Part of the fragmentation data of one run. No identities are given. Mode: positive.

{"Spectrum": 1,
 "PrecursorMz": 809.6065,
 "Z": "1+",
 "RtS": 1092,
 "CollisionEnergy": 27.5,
 "masses": [91.9490,110.1701,174.4769,184.0737,640.3471],
 "heights": [364,175,165,1000,193]}

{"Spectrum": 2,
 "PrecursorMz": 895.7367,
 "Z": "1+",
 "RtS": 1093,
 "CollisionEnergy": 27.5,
 "masses": [91.9480,91.9540,146.9822,167.0980,184.0747,277.2189,569.8591,639.4943,712.6348,755.4233,895.7413],
 "heights": [123,230,98,83,87,117,92,154,115,93,1000]}

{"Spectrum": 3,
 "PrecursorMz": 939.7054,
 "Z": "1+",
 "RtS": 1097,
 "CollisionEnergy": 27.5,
 "masses": [69.0702,91.9492,109.1019,170.8960,317.1731,317.2097,317.2462,635.4680,645.4902,651.0082,659.4628,828.5373,939.7067],
 "heights": [45,115,52,36,63,1000,59,245,148,34,93,38,546]}

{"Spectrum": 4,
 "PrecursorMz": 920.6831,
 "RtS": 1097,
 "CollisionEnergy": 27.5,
 "masses": [81.0704,91.9489,91.9552,204.9253,229.2654,240.9689,251.8316,319.2256,320.2299,416.9460,638.4836,639.4917,640.5065,689.1505],
 "heights": [281,596,410,200,202,282,190,1000,393,233,709,250,401,213]}

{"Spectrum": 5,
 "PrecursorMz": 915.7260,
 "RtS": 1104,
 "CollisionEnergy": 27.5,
 "masses": [67.0545,81.0700,91.9541,95.0861,95.1329,109.1017,119.0866,121.1020,138.1572,150.9304,504.8633,602.5229,618.5139],
 "heights": [352,684,743,511,271,561,258,326,294,256,295,1000,279]}

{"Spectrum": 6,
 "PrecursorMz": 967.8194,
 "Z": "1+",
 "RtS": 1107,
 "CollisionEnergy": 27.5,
 "masses": [86.0966,91.9495,125.0003,184.0739],
 "heights": [45,57,25,1000]}

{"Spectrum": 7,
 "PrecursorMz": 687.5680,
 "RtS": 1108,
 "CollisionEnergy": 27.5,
 "masses": [83.0031,91.9487,91.9548,162.8230,165.1081,184.0967,197.0820,303.2313,319.2265,403.6557],
 "heights": [150,536,441,220,181,203,223,246,1000,167]}

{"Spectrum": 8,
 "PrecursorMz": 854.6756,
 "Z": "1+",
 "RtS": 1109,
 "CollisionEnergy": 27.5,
 "masses": [60.0561,60.0813,91.9489,91.9551,184.0748,663.2495,842.5186],
 "heights": [841,324,1000,699,346,339,346]}

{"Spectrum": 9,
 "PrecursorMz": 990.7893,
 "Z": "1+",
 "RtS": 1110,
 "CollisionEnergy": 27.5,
 "masses": [82.0538,90.1152,91.9514,97.9974,135.1180,282.2798,310.3107,375.0087,979.2809],
 "heights": [32,35,163,29,34,1000,223,42,38]}

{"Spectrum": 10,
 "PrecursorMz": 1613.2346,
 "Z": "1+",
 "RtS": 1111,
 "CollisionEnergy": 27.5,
 "masses": [121.5975,147.4360,149.3340,170.8574,210.1334,237.8999,280.6526,281.1173,310.5945,501.1548,532.9861,817.6192,818.6113,1004.1212,1191.9955],
 "heights": [299,308,404,318,356,386,386,395,403,434,502,1000,875,586,577]}

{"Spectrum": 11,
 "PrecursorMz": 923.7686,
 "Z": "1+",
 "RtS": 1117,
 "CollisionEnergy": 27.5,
 "masses": [81.0698,91.9483,91.9543,171.1068,184.0735,296.1827,641.5144,923.7681],
 "heights": [84,171,175,81,128,73,219,1000]}

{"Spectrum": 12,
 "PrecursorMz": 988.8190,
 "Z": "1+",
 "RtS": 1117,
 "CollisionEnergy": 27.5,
 "masses": [91.9518,185.1695,226.9531,369.6857,491.0116,557.5610,635.8911,666.0325,782.8943,952.7235,988.8220],
 "heights": [370,76,87,103,77,78,89,80,84,90,1000]}

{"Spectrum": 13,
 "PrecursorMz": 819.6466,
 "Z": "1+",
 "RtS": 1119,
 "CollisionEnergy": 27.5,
 "masses": [57.0401,83.0632,91.9539,184.0738,339.9156,537.7434,542.0576,779.8247,819.6503],
 "heights": [102,124,399,249,135,163,145,159,1000]}

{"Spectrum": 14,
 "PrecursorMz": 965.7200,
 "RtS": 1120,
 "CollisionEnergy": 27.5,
 "masses": [96.0409,107.1366,140.8972,317.2088,665.5258,685.4733,891.9562,965.7195],
 "heights": [205,201,235,998,266,225,246,1000]}

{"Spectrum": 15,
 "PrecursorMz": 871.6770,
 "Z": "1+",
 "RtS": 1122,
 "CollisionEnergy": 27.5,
 "masses": [76.0663,81.0702,91.9480,91.9533,95.0866,184.0735,208.8306,591.4409,593.4505,619.4711,862.0290,871.6795],
 "heights": [109,224,194,413,120,284,153,263,159,194,143,1000]}

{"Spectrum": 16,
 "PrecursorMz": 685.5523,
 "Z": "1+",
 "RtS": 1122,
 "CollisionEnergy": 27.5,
 "masses": [91.9521,173.9833,227.2155,317.2099,493.7897,685.5538],
 "heights": [303,79,65,1000,81,308]}

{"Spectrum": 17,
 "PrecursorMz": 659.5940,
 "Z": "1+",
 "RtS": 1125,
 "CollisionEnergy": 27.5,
 "masses": [63.0458,65.8996,76.0582,77.0598,91.9496,127.0661,134.0151,348.7998,440.7663,659.5963],
 "heights": [39,37,38,41,167,38,36,41,47,1000]}

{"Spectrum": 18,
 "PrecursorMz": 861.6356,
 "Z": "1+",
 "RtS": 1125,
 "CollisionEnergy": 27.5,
 "masses": [64.0498,81.8819,91.9505,184.0747,190.0579,503.1490,628.2895],
 "heights": [280,264,992,1000,332,364,387]}

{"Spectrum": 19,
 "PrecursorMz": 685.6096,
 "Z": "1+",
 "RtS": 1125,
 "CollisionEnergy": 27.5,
 "masses": [91.9521,317.2095,324.8713],
 "heights": [244,1000,81]}

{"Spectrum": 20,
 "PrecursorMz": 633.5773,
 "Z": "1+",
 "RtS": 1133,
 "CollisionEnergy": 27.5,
 "masses": [89.9939,91.9534,93.0371,116.0067,183.8503,334.0357,413.0869,499.1778,558.2615,633.5801],
 "heights": [32,245,51,35,35,33,37,47,41,1000]}

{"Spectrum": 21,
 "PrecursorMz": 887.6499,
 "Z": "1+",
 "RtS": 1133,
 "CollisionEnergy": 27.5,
 "masses": [91.9485,91.9545,94.8619,184.0732,202.8921,365.3855,383.6673],
 "heights": [1000,730,386,639,357,441,384]}

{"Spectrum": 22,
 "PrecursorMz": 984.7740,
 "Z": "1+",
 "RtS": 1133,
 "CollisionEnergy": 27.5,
 "masses": [91.9490,93.9476,120.8981,342.1594,689.0325],
 "heights": [1000,264,313,294,367]}

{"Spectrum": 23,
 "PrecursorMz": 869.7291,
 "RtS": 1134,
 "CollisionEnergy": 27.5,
 "masses": [73.0676,81.0702,91.9535,95.0857,183.8714,217.7563,437.2148,488.2276],
 "heights": [266,361,1000,440,288,305,367,303]}

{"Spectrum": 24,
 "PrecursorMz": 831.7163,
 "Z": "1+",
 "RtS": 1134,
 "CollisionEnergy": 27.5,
 "masses": [91.9508,184.0741,219.9050,326.9568,710.7516],
 "heights": [1000,535,210,184,201]}

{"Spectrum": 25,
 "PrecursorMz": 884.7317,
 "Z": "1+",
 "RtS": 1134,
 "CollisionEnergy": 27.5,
 "masses": [91.9539,95.0862,104.9064,146.9223,184.0739,199.8484,384.2930,601.5191,610.6594],
 "heights": [801,310,281,253,1000,270,309,574,355]}

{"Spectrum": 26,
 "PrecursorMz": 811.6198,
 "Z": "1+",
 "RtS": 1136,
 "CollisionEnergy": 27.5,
 "masses": [72.8859,91.9482,91.9546,184.0740,374.7713],
 "heights": [72,345,336,1000,79]}

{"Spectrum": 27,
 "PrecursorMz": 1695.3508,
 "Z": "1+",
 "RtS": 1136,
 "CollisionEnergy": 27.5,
 "masses": [134.2851,139.1626,157.1880,511.9999,948.7331],
 "heights": [458,431,453,946,1000]}

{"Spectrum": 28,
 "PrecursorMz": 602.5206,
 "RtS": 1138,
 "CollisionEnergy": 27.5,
 "masses": [67.0545,69.0701,81.0702,83.0858,86.0931,91.9488,91.9551,95.0859,109.9301,127.0349,158.1800,202.8991,274.2619,448.4214,602.5212],
 "heights": [656,415,712,395,292,1000,564,740,325,348,351,370,365,302,582]}

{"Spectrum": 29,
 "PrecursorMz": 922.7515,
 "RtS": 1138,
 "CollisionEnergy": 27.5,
 "masses": [91.9489,91.9551,252.1233,319.2244,409.2253,410.7528,431.8797,543.4565,602.3096,640.4957,672.5021,922.7451],
 "heights": [317,198,106,157,112,128,113,99,101,146,136,1000]}

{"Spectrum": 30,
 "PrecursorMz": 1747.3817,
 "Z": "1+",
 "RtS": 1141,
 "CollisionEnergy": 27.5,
 "masses": [275.7592,353.2916,386.9947,419.7298,503.6341,610.9018,643.4731,644.4747,645.4834,821.6688,822.6705,947.7142,948.7117,1456.2264],
 "heights": [70,75,79,83,84,96,271,165,167,317,349,1000,680,123]}

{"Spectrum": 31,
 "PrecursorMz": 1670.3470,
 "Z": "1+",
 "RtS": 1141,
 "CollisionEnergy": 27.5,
 "masses": [131.8925,193.9340,224.2844,276.0316,377.9557,409.3205,519.4436,541.4243,612.6907,821.6676,822.6727,871.6876,872.6926],
 "heights": [95,126,117,139,156,191,302,250,177,472,539,1000,800]}

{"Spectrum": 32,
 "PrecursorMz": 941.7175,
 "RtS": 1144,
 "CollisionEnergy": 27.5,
 "masses": [67.9036,91.9511,240.9893,317.2098,406.8377,637.4780,647.5021,659.4641,941.7234],
 "heights": [49,513,61,1000,62,76,114,155,770]}

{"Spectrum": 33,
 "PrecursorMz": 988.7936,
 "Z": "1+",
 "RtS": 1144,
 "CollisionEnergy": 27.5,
 "masses": [91.9507,95.0857,96.8962,105.9100,107.9272,226.9518,357.7675],
 "heights": [1000,182,206,192,187,351,187]}

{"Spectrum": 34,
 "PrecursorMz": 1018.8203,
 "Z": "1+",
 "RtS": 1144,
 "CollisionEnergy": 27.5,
 "masses": [70.9793,78.0010,91.9484,91.9544,122.0906,236.2457,282.2795,310.3099,331.1926,396.3753,862.3174],
 "heights": [83,73,173,163,88,101,1000,300,93,101,107]}

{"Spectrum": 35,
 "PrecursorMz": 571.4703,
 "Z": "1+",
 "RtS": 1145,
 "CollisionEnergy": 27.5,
 "masses": [58.0761,63.0028,67.0547,69.0704,79.0507,81.0703,91.9485,91.9534,93.0706,95.0862,109.1018,116.9760,199.8436,204.0584,384.6596,398.1718],
 "heights": [373,365,1000,501,403,756,572,957,555,728,628,446,481,621,517,536]}

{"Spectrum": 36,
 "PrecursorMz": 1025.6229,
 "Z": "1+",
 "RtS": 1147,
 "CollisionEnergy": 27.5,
 "masses": [85.0167,90.9769,91.9534,158.9650,207.0958,226.9521,512.9684,579.6496,589.1003,634.8269,682.0712,856.5581],
 "heights": [226,1000,909,772,209,304,234,232,229,240,320,233]}

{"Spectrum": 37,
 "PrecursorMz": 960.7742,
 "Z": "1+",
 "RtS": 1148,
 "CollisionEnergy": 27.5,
 "masses": [74.0627,91.9515,131.8526,132.8921,206.0365,440.7584,454.6901,527.4664,534.6315,596.4312,751.3840,868.5992],
 "heights": [83,1000,130,100,116,119,122,119,148,122,105,130]}

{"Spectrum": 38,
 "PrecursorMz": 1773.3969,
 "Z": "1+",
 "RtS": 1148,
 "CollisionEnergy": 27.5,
 "masses": [159.1925,163.7752,192.8954,195.6156,201.2657,240.0398,353.7856,476.6081,645.4888,669.4869,814.2074,821.6640,822.6742,871.6841,923.7057,973.7333,974.7277,1095.1584,1120.3287,1652.2743],
 "heights": [77,90,89,85,77,91,109,120,200,248,120,214,148,212,147,1000,678,182,131,151]}

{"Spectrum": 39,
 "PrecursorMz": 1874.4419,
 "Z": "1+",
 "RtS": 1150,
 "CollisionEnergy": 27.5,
 "masses": [143.6688,202.8424,203.1809,278.8728,303.7269,327.2292,337.2742,597.4929,619.4711,623.5063,643.4763,645.4889,646.4971,647.5078,669.4891,670.4911,923.4351,923.7123,924.7204,973.5284,973.7293,974.7315,1774.5267],
 "heights": [21,21,28,24,24,35,49,43,71,55,77,184,55,52,391,93,48,633,329,34,1000,479,43]}

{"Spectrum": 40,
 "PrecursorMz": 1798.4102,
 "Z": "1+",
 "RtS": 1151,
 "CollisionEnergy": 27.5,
 "masses": [125.7864,192.1263,280.0371,442.5965,444.7071,466.0984,555.6634,564.7439,779.0731,897.7018,898.7090,923.7081,924.7134,973.7361,974.7384,1471.4313,1595.1732,1603.4976,1654.1393,1692.2668,1763.3376],
 "heights": [199,302,370,420,317,377,386,393,510,686,538,1000,941,741,617,447,479,509,541,524,448]}

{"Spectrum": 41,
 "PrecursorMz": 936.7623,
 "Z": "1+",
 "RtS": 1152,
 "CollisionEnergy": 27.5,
 "masses": [66.9068,76.9531,81.0699,91.9494,95.0859,225.9416,248.0264,339.2895,480.1494,651.0709,831.1294],
 "heights": [334,305,317,1000,347,434,383,414,382,444,451]}

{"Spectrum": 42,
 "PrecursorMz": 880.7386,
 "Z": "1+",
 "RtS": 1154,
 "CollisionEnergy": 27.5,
 "masses": [67.0547,81.0701,91.9502,91.9552,95.0858,163.7976,184.0741,203.1798,216.9859,272.1345,377.9806,559.4715],
 "heights": [1000,759,823,430,935,448,854,504,421,415,595,910]}

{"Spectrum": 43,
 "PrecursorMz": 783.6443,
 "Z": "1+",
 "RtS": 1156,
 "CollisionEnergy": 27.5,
 "masses": [61.9370,77.9177,91.9480,91.9540,155.9586,157.1391,166.9245,184.0740,287.7790,405.4503,477.8951,481.4271,503.4104,519.4483,522.7394,561.4883,592.5069,783.6537],
 "heights": [102,118,182,344,137,132,123,1000,119,175,146,158,174,166,151,154,144,875]}

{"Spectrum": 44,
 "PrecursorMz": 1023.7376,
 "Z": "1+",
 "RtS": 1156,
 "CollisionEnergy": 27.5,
 "masses": [91.9505,97.8520,113.0091,190.2449,295.3204,366.3701,693.4891,956.3699,1023.7324],
 "heights": [1000,194,168,211,213,245,427,231,711]}

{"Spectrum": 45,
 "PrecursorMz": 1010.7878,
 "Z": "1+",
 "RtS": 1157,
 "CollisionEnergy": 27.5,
 "masses": [91.9485,91.9544,118.1368,121.8939,126.9605,166.0302,743.5694,779.3405,937.8721],
 "heights": [970,1000,423,380,396,385,478,545,482]}

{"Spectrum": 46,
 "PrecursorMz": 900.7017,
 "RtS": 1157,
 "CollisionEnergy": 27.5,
 "masses": [91.9526,184.0746,426.7469,455.7446,900.6968],
 "heights": [1000,937,119,108,508]}

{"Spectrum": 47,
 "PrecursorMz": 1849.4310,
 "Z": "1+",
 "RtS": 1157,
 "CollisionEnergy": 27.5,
 "masses": [128.6884,132.9651,140.5415,154.6193,157.0000,174.0869,181.7023,191.8157,561.3162,619.4752,685.3328,722.6595,762.9366,834.0411,973.7385,974.7188,1164.1897,1587.8853],
 "heights": [289,304,264,340,354,404,320,308,492,573,503,516,532,636,710,1000,652,618]}

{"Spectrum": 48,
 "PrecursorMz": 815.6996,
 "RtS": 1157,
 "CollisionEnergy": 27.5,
 "masses": [56.9178,59.9367,91.9495,145.9143,184.0737,208.1458,478.3310,509.2452,510.3590,515.9578,612.3571,728.9478],
 "heights": [47,50,210,67,1000,54,66,58,61,59,67,73]}

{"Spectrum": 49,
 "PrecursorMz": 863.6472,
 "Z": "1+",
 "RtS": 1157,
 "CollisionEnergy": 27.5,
 "masses": [71.0121,91.9476,91.9538,207.7872,359.9683,744.9414],
 "heights": [201,464,1000,275,268,341]}

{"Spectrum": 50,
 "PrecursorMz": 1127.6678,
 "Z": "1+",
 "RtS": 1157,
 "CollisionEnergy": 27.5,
 "masses": [84.9336,90.9770,91.9491,158.9650,180.0393,226.9534,692.7167,759.9310,804.3535,860.8801,923.6951,1088.0422],
 "heights": [157,1000,826,773,194,269,191,194,190,220,326,235]}

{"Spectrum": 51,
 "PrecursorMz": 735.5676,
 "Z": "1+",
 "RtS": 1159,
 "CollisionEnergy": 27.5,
 "masses": [91.9513,108.9235,127.8431,367.2254,630.1169,735.5726],
 "heights": [447,87,83,1000,84,459]}

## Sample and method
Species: Mus musculus
Instrument: Thermo Q Exactive Orbitrap
Medium: high-fat diet
Treatment: dimethyl fumarate
Material: blood plasma
Sample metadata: chromatography: Reversed phase; Thermo Acclaim C30 (150 x 2.1mm,3um); diet: HFD; sample source: Plasma
Title: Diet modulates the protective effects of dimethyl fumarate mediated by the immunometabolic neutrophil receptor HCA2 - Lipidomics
